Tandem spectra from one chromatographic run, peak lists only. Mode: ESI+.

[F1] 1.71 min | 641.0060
(136.072, 58) (157.139, 68) (312.939, 66)
(385.971, 58) (413.966, 65) (427.265, 60)
(480.902, 75) (519.999, 66) (540.002, 89)
(582.031, 77) (601.922, 66) (601.957, 109)
(602.022, 1000) (603.025, 272) (637.963, 59)
(641.015, 172)

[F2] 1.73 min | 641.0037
(265.005, 55) (271.074, 56) (274.069, 47)
(330.856, 60) (386.033, 50) (425.068, 52)
(429.163, 45) (440.531, 72) (447.142, 53)
(518.003, 93) (537.986, 68) (602.026, 1000)
(603.018, 189) (622.023, 55) (640.999, 167)

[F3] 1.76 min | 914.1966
(136.064, 47) (136.083, 67) (222.937, 54)
(275.162, 42) (291.154, 127) (291.199, 47)
(293.172, 1000) (294.169, 117) (295.162, 138)
(295.215, 55) (296.165, 91) (304.913, 53)
(311.008, 40) (326.041, 45) (388.244, 52)
(577.623, 47) (622.023, 104) (632.091, 43)
(644.015, 400) (645.010, 42) (664.140, 41)

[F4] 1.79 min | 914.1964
(136.074, 117) (276.994, 56) (278.143, 56)
(291.160, 105) (292.167, 45) (293.100, 87)
(293.172, 1000) (294.168, 109) (295.088, 43)
(295.159, 178) (298.184, 65) (313.052, 55)
(332.221, 44) (419.081, 47) (537.999, 43)
(539.110, 65) (541.221, 58) (595.650, 44)
(621.998, 48) (622.032, 48) (644.008, 277)
(645.990, 63) (650.649, 45) (689.104, 53)
(701.156, 51)

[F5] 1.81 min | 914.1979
(136.076, 77) (158.963, 42) (195.100, 45)
(275.075, 36) (291.122, 67) (291.156, 41)
(293.090, 81) (293.139, 73) (293.173, 1000)
(294.173, 167) (295.072, 50) (295.109, 41)
(295.154, 70) (295.187, 41) (296.058, 73)
(451.030, 52) (493.037, 39) (580.129, 43)
(622.038, 66) (644.013, 323) (645.043, 39)
(681.107, 41) (713.950, 48) (722.101, 41)
(762.813, 39)

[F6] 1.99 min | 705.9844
(233.068, 59) (294.094, 57) (302.147, 78)
(307.096, 74) (361.147, 97) (405.176, 58)
(458.250, 79) (515.685, 68) (518.093, 79)
(540.008, 70) (602.019, 213) (603.013, 65)
(644.013, 1000) (645.016, 254) (692.029, 59)
(705.984, 528)

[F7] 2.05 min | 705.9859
(284.893, 57) (389.157, 57) (396.032, 53)
(461.939, 54) (476.578, 72) (529.010, 56)
(582.004, 129) (602.023, 247) (603.052, 52)
(622.025, 97) (644.011, 1000) (645.020, 122)
(670.996, 58) (685.938, 63) (703.997, 77)

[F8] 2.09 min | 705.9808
(251.103, 86) (285.202, 62) (341.080, 67)
(342.181, 81) (362.979, 51) (375.133, 53)
(388.197, 59) (389.176, 54) (401.036, 54)
(425.450, 56) (457.952, 60) (518.005, 74)
(582.015, 101) (593.892, 56) (602.026, 380)
(644.013, 1000) (645.022, 130) (678.013, 53)
(705.975, 452)

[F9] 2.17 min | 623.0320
(269.936, 46) (287.949, 35) (289.942, 57)
(290.928, 41) (291.939, 39) (311.947, 34)
(329.958, 41) (331.952, 128) (333.950, 40)
(351.959, 93) (353.956, 55) (373.962, 43)
(393.970, 257) (395.966, 43) (413.976, 163)
(415.972, 150) (455.987, 190) (457.981, 68)
(475.993, 230) (477.988, 387) (478.987, 47)
(540.005, 1000) (541.008, 118) (558.016, 315)
(559.019, 47) (623.031, 888)

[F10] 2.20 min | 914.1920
(249.128, 25) (285.118, 25) (291.155, 137)
(292.158, 31) (293.172, 1000) (294.174, 152)
(295.115, 33) (295.156, 36) (295.190, 75)
(296.196, 24) (298.163, 31) (331.210, 83)
(351.155, 29) (533.889, 27) (575.173, 36)
(576.096, 35) (578.651, 25) (623.047, 25)
(644.010, 191)

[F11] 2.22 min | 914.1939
(219.066, 20) (249.151, 22) (263.120, 20)
(289.141, 48) (290.151, 19) (291.128, 43)
(291.156, 92) (293.088, 25) (293.172, 1000)
(294.177, 156) (294.228, 20) (295.078, 19)
(295.116, 22) (295.150, 29) (324.076, 20)
(342.163, 19) (481.986, 20) (483.421, 28)
(486.992, 21) (517.075, 24) (564.191, 20)
(622.011, 20) (622.064, 26) (623.025, 20)
(629.995, 22) (644.008, 168) (645.025, 21)
(876.121, 21)

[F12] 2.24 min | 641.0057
(213.124, 64) (225.182, 65) (238.020, 54)
(254.149, 50) (261.134, 54) (275.082, 51)
(284.856, 62) (316.935, 64) (373.957, 50)
(377.115, 63) (405.157, 52) (456.987, 51)
(471.151, 58) (602.023, 1000) (607.236, 59)
(617.071, 67)

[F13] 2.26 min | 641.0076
(217.053, 96) (230.100, 70) (255.115, 85)
(309.029, 87) (320.984, 94) (329.148, 73)
(331.103, 91) (371.097, 75) (396.181, 70)
(433.178, 71) (435.986, 81) (455.997, 76)
(542.200, 97) (572.161, 85) (602.025, 1000)
(607.257, 71) (631.015, 75) (641.006, 118)

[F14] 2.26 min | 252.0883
(103.059, 77) (105.077, 57) (110.078, 52)
(119.080, 48) (123.045, 71) (131.086, 63)
(135.085, 65) (148.039, 53) (151.042, 47)
(159.126, 70) (164.037, 41) (166.053, 313)
(177.091, 52) (178.051, 1000) (179.054, 143)
(182.116, 41) (183.117, 48) (186.096, 40)
(187.023, 55) (188.071, 49) (206.083, 446)
(206.984, 45) (207.087, 107) (210.074, 39)
(232.146, 53) (234.077, 187) (235.077, 79)

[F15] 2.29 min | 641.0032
(234.074, 73) (248.089, 107) (256.127, 72)
(272.044, 77) (277.147, 75) (325.181, 81)
(349.040, 88) (355.134, 73) (359.192, 81)
(369.153, 103) (385.172, 80) (387.201, 77)
(423.965, 76) (496.209, 76) (517.995, 119)
(540.006, 168) (562.002, 75) (582.023, 107)
(601.959, 152) (602.027, 1000) (603.035, 299)
(607.221, 79) (640.997, 91)

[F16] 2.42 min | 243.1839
(102.096, 1000) (107.059, 62) (110.079, 57)
(123.122, 210) (124.124, 76) (128.111, 89)
(129.102, 88) (132.105, 163) (135.089, 52)
(147.122, 48) (157.109, 91) (159.082, 47)
(164.990, 53) (168.176, 45) (173.050, 48)
(173.997, 56) (183.065, 45) (184.080, 48)
(197.129, 57) (201.068, 46) (202.105, 57)
(203.944, 68) (212.072, 56) (214.107, 45)
(226.004, 57) (226.120, 70) (228.178, 47)
(241.128, 45) (241.149, 89)

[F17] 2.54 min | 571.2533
(107.092, 31) (126.055, 35) (133.057, 41)
(146.071, 35) (183.114, 29) (190.054, 23)
(213.120, 82) (225.090, 29) (235.126, 24)
(237.122, 23) (256.076, 29) (257.194, 29)
(268.144, 28) (280.091, 25) (289.149, 27)
(291.157, 70) (292.154, 27) (293.099, 29)
(293.169, 409) (294.180, 92) (295.073, 25)
(295.108, 29) (295.151, 76) (295.182, 42)
(297.176, 26) (301.075, 1000) (302.078, 182)
(303.072, 44) (305.139, 23) (323.118, 26)
(327.167, 27) (335.128, 27) (373.953, 23)
(400.180, 23) (424.076, 28) (466.181, 23)

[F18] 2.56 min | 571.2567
(129.108, 23) (130.065, 22) (146.072, 21)
(147.072, 22) (167.117, 28) (188.134, 25)
(189.078, 29) (191.090, 24) (196.067, 21)
(199.092, 25) (226.028, 34) (228.142, 26)
(237.068, 25) (240.139, 22) (243.124, 25)
(246.192, 22) (255.112, 32) (258.091, 21)
(265.025, 24) (291.120, 32) (291.156, 49)
(293.104, 59) (293.172, 311) (294.172, 27)
(295.084, 29) (295.110, 43) (295.150, 34)
(299.102, 22) (301.073, 1000) (302.074, 113)
(303.072, 48) (307.138, 23) (311.175, 26)
(329.148, 24) (337.186, 29) (455.210, 31)

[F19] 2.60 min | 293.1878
(95.091, 17) (99.053, 21) (101.030, 18)
(102.097, 398) (103.100, 35) (114.058, 18)
(123.120, 332) (124.127, 25) (128.112, 43)
(136.078, 30) (140.151, 20) (145.054, 157)
(146.056, 30) (157.116, 17) (158.083, 18)
(162.082, 31) (166.089, 26) (168.097, 17)
(171.085, 21) (184.173, 40) (186.109, 21)
(193.145, 53) (202.109, 1000) (203.110, 63)
(204.124, 18) (205.119, 31) (213.088, 16)
(216.070, 23) (217.129, 18) (228.126, 128)
(232.054, 18) (233.129, 18) (241.149, 20)
(245.114, 20) (284.191, 28) (291.160, 47)

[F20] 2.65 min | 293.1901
(95.094, 38) (99.048, 24) (102.097, 341)
(107.088, 17) (108.092, 20) (113.111, 22)
(122.030, 18) (123.121, 187) (124.125, 57)
(128.107, 17) (132.051, 22) (133.102, 22)
(136.082, 18) (137.064, 18) (137.097, 23)
(143.089, 20) (145.050, 121) (159.122, 31)
(162.076, 46) (172.051, 21) (189.125, 26)
(190.087, 19) (191.083, 18) (193.142, 57)
(195.114, 24) (201.135, 18) (202.110, 1000)
(203.110, 111) (211.109, 32) (228.126, 52)
(229.124, 37) (231.066, 19) (232.139, 18)
(240.148, 19) (246.143, 19) (276.988, 20)

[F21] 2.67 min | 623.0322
(269.937, 41) (287.948, 43) (289.943, 67)
(290.927, 49) (291.938, 40) (329.959, 34)
(331.953, 109) (333.949, 37) (351.960, 95)
(353.955, 50) (373.964, 44) (393.970, 217)
(395.966, 39) (413.975, 152) (415.971, 160)
(455.986, 217) (457.983, 63) (475.992, 225)
(477.988, 391) (478.987, 56) (540.005, 1000)
(541.008, 133) (558.016, 351) (559.018, 41)
(623.032, 934)

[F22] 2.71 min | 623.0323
(269.937, 47) (287.948, 44) (289.942, 75)
(290.930, 41) (329.957, 50) (331.953, 113)
(333.950, 40) (349.964, 37) (351.958, 98)
(353.955, 54) (373.963, 50) (393.970, 228)
(395.965, 39) (413.976, 139) (415.972, 148)
(455.987, 197) (457.982, 58) (475.993, 223)
(477.990, 393) (478.988, 53) (540.007, 1000)
(541.010, 136) (558.017, 349) (559.021, 38)
(623.033, 952)

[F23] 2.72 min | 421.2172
(98.099, 148) (109.073, 48) (115.088, 47)
(117.071, 46) (120.082, 49) (133.054, 726)
(136.083, 46) (140.074, 62) (144.102, 567)
(145.108, 100) (158.127, 70) (159.095, 77)
(181.022, 54) (193.110, 60) (199.025, 52)
(216.088, 51) (216.128, 124) (220.100, 317)
(221.102, 79) (231.137, 43) (235.092, 44)
(244.118, 244) (258.134, 84) (260.056, 66)
(261.120, 43) (262.130, 1000) (263.136, 201)
(267.165, 44) (276.139, 118) (293.111, 50)
(297.069, 43) (313.202, 45) (336.190, 52)
(391.033, 46) (405.191, 54) (419.169, 82)

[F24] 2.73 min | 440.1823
(120.084, 195) (124.083, 73) (132.085, 248)
(164.077, 70) (167.066, 77) (178.050, 169)
(178.088, 150) (181.054, 71) (198.091, 205)
(200.136, 78) (206.080, 87) (213.088, 128)
(213.125, 119) (215.149, 72) (217.096, 67)
(218.070, 101) (220.100, 217) (221.101, 98)
(228.098, 81) (230.137, 130) (233.090, 70)
(245.123, 107) (246.111, 66) (246.145, 68)
(258.087, 71) (277.151, 137) (285.094, 72)
(296.114, 126) (311.086, 94) (311.175, 70)
(331.201, 117) (357.185, 207) (405.205, 83)
(422.172, 1000) (423.178, 387) (440.184, 458)

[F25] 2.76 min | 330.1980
(103.059, 73) (110.076, 91) (116.074, 215)
(116.111, 228) (123.124, 55) (128.112, 67)
(138.071, 102) (164.126, 92) (165.162, 55)
(166.064, 489) (167.127, 76) (167.159, 65)
(171.154, 224) (172.153, 60) (173.133, 248)
(177.087, 67) (179.038, 60) (183.148, 86)
(185.167, 155) (199.083, 56) (199.145, 239)
(209.145, 55) (213.124, 326) (214.156, 57)
(220.112, 238) (231.171, 153) (233.142, 399)
(237.135, 1000) (238.140, 288) (251.139, 80)
(261.135, 674) (262.140, 97) (265.133, 66)
(279.146, 219) (284.095, 236) (328.174, 76)

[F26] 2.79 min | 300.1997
(97.055, 32) (97.074, 31) (99.045, 43)
(112.084, 31) (119.090, 35) (121.070, 31)
(123.119, 179) (140.147, 31) (142.091, 49)
(143.097, 37) (143.123, 95) (144.076, 30)
(144.105, 1000) (145.053, 68) (145.108, 65)
(159.066, 148) (160.073, 38) (162.085, 38)
(176.091, 67) (183.158, 30) (187.110, 42)
(202.109, 475) (203.107, 56) (203.143, 52)
(207.104, 39) (216.123, 702) (217.123, 80)
(219.136, 48) (227.139, 112) (242.152, 34)
(245.148, 182) (246.153, 141) (250.157, 32)
(263.125, 30) (274.137, 30) (298.344, 33)

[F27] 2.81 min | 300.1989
(99.047, 76) (102.094, 107) (109.069, 38)
(115.043, 35) (116.109, 58) (117.115, 34)
(123.120, 167) (126.062, 48) (127.080, 34)
(133.102, 32) (140.145, 68) (142.123, 45)
(143.096, 83) (144.106, 1000) (145.050, 52)
(156.103, 43) (159.069, 168) (162.079, 90)
(169.096, 44) (173.151, 49) (177.118, 32)
(181.092, 44) (189.129, 49) (197.137, 51)
(202.110, 710) (203.113, 117) (209.123, 41)
(216.123, 542) (217.125, 112) (227.083, 40)
(227.142, 89) (242.142, 64) (245.149, 150)
(263.158, 36) (284.183, 34) (293.085, 33)

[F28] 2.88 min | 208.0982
(103.060, 169) (104.061, 43) (105.080, 107)
(107.092, 45) (118.077, 37) (120.020, 43)
(120.063, 67) (120.085, 1000) (121.092, 98)
(130.065, 32) (131.054, 47) (133.069, 35)
(137.061, 54) (147.126, 44) (149.102, 35)
(163.038, 32) (164.114, 40) (166.087, 37)
(185.055, 38) (185.987, 47) (193.057, 33)
(198.133, 35)

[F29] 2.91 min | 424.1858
(119.077, 17) (120.085, 20) (132.055, 14)
(144.109, 23) (148.082, 15) (151.044, 56)
(164.037, 24) (165.066, 14) (166.055, 25)
(169.109, 17) (170.059, 19) (178.052, 363)
(179.057, 14) (183.150, 17) (204.091, 101)
(205.099, 86) (207.111, 21) (211.148, 32)
(215.112, 18) (215.140, 33) (220.098, 457)
(221.100, 54) (222.037, 16) (227.109, 15)
(239.090, 25) (247.113, 25) (259.141, 19)
(262.082, 33) (262.120, 32) (279.144, 14)
(294.100, 14) (295.112, 18) (310.074, 13)
(331.223, 20) (407.181, 21) (424.185, 1000)

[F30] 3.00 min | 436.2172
(105.076, 26) (111.091, 33) (116.073, 59)
(120.085, 75) (121.088, 33) (137.031, 30)
(137.045, 28) (147.048, 25) (151.036, 32)
(166.053, 255) (175.123, 68) (177.134, 26)
(178.053, 175) (181.108, 36) (191.118, 87)
(197.079, 30) (199.187, 27) (213.123, 417)
(218.083, 111) (219.112, 58) (234.112, 1000)
(235.120, 117) (236.141, 33) (245.086, 33)
(260.103, 184) (261.102, 50) (262.105, 77)
(263.105, 129) (264.087, 30) (288.097, 87)
(289.089, 28) (297.068, 27) (306.108, 40)
(323.137, 184) (388.127, 30) (436.218, 261)

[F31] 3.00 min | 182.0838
(95.094, 42) (97.975, 36) (102.047, 39)
(104.054, 35) (106.071, 93) (107.091, 69)
(108.053, 67) (113.970, 79) (117.059, 41)
(118.069, 1000) (119.061, 44) (119.076, 37)
(120.079, 35) (129.982, 36) (131.976, 54)
(132.047, 37) (133.026, 35) (133.055, 39)
(134.062, 114) (136.122, 39) (137.053, 37)
(146.066, 283) (155.976, 37) (165.018, 52)
(170.963, 39) (177.960, 44)

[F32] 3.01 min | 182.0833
(103.062, 35) (104.058, 30) (105.042, 38)
(117.067, 41) (118.070, 1000) (119.075, 182)
(120.074, 33) (128.038, 36) (128.048, 43)
(134.061, 36) (143.016, 34) (146.062, 266)
(147.070, 41) (150.076, 28) (163.037, 26)
(167.008, 56)

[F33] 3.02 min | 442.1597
(116.077, 29) (123.051, 23) (133.049, 22)
(136.066, 45) (144.089, 25) (152.056, 30)
(155.100, 23) (166.052, 1000) (167.057, 59)
(177.092, 21) (178.051, 56) (186.094, 627)
(187.092, 110) (193.097, 24) (197.159, 22)
(203.106, 30) (204.066, 232) (204.104, 21)
(205.070, 31) (213.123, 213) (214.127, 52)
(218.134, 24) (227.057, 26) (234.065, 21)
(241.057, 23) (245.060, 20) (247.057, 30)
(249.087, 43) (284.090, 20) (295.097, 25)
(312.152, 28) (319.101, 22) (345.111, 30)
(352.137, 22) (379.142, 31) (440.184, 26)

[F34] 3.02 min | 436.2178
(98.104, 33) (120.085, 43) (133.053, 356)
(144.106, 69) (147.047, 40) (166.061, 49)
(175.121, 26) (178.054, 125) (179.059, 50)
(188.033, 26) (191.118, 39) (201.141, 27)
(213.123, 299) (215.140, 28) (218.089, 25)
(220.092, 62) (221.128, 30) (230.136, 33)
(234.113, 1000) (235.113, 163) (236.057, 27)
(258.138, 57) (259.136, 35) (260.104, 45)
(262.114, 46) (263.111, 72) (264.119, 26)
(265.104, 51) (266.141, 34) (276.145, 232)
(277.151, 87) (293.171, 32) (295.143, 27)
(301.151, 27) (323.140, 31) (436.217, 84)

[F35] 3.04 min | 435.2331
(98.103, 90) (115.044, 46) (130.053, 22)
(132.079, 24) (133.053, 1000) (134.060, 32)
(144.104, 150) (145.105, 27) (153.138, 23)
(171.053, 22) (178.054, 25) (189.036, 30)
(190.068, 24) (191.120, 44) (219.132, 28)
(220.108, 23) (221.094, 22) (230.135, 23)
(234.114, 144) (235.115, 24) (247.074, 26)
(257.185, 84) (258.136, 147) (258.190, 25)
(259.085, 23) (259.141, 44) (262.113, 27)
(263.099, 28) (264.086, 25) (265.106, 26)
(276.144, 901) (277.147, 170) (323.133, 26)
(371.127, 24) (411.202, 22) (435.233, 60)

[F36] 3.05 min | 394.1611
(107.054, 129) (110.030, 151) (116.072, 181)
(120.091, 134) (124.047, 195) (125.069, 230)
(128.990, 126) (133.054, 123) (136.084, 123)
(138.095, 226) (158.127, 120) (165.068, 189)
(165.106, 212) (166.053, 286) (166.090, 135)
(167.104, 120) (173.097, 154) (173.142, 124)
(178.053, 134) (192.067, 737) (200.144, 234)
(209.133, 190) (213.127, 129) (217.089, 127)
(218.046, 1000) (219.118, 134) (225.123, 162)
(226.034, 124) (235.077, 173) (247.057, 132)
(261.139, 120) (265.065, 127) (287.162, 170)
(331.127, 206) (331.228, 126) (375.142, 175)

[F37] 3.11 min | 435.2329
(98.101, 56) (103.046, 15) (105.056, 14)
(115.044, 48) (132.068, 78) (133.053, 958)
(134.054, 47) (144.105, 195) (145.107, 19)
(155.121, 39) (158.122, 14) (161.052, 23)
(165.026, 16) (178.089, 15) (190.080, 16)
(192.070, 19) (201.123, 48) (202.052, 18)
(202.076, 20) (204.061, 17) (204.110, 15)
(220.091, 28) (222.052, 23) (230.136, 16)
(234.116, 22) (240.122, 32) (244.120, 17)
(245.149, 71) (257.186, 60) (258.133, 211)
(259.136, 28) (276.144, 1000) (277.147, 126)
(283.015, 15) (298.039, 18) (435.230, 21)

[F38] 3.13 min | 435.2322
(98.101, 20) (115.038, 22) (131.114, 24)
(132.064, 24) (133.053, 1000) (134.057, 48)
(140.073, 31) (144.105, 218) (147.078, 22)
(155.122, 35) (161.043, 24) (166.061, 26)
(166.089, 22) (178.062, 37) (178.089, 28)
(192.066, 20) (201.121, 50) (205.073, 20)
(216.123, 32) (227.104, 23) (230.145, 43)
(231.143, 32) (234.119, 42) (240.121, 27)
(245.149, 25) (257.182, 41) (258.135, 226)
(259.132, 44) (276.144, 899) (277.144, 100)
(278.147, 20) (291.132, 21) (309.098, 27)
(329.171, 21) (334.169, 19) (349.111, 25)

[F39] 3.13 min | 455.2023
(120.085, 145) (132.084, 492) (133.086, 74)
(143.118, 38) (149.094, 34) (155.118, 35)
(167.109, 46) (178.088, 1000) (179.094, 117)
(181.120, 34) (185.118, 34) (193.133, 52)
(197.133, 34) (200.056, 37) (200.145, 90)
(201.129, 52) (208.109, 37) (209.134, 41)
(211.118, 78) (228.138, 44) (233.171, 34)
(245.156, 62) (253.104, 42) (278.099, 161)
(293.123, 55) (293.173, 46) (294.149, 58)
(296.113, 506) (297.116, 127) (298.124, 43)
(298.186, 38) (335.074, 38) (338.166, 35)
(344.128, 39) (348.158, 34) (352.090, 35)

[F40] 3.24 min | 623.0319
(125.995, 43) (269.936, 50) (287.947, 40)
(289.942, 78) (290.926, 42) (291.938, 44)
(329.959, 39) (331.953, 112) (333.949, 49)
(351.961, 76) (352.944, 37) (353.955, 49)
(373.966, 34) (393.970, 232) (395.964, 40)
(413.976, 142) (415.971, 136) (455.987, 210)
(457.983, 57) (475.992, 230) (477.988, 394)
(478.985, 40) (540.006, 1000) (541.009, 111)
(558.016, 330) (623.032, 929)

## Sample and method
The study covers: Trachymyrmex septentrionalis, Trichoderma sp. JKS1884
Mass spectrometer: maXis
Treatment: Trichoderma sp. JKS1884
Extract: dichloromethane:methanol 2:1
Time: day 4
Material: fungus garden
Study: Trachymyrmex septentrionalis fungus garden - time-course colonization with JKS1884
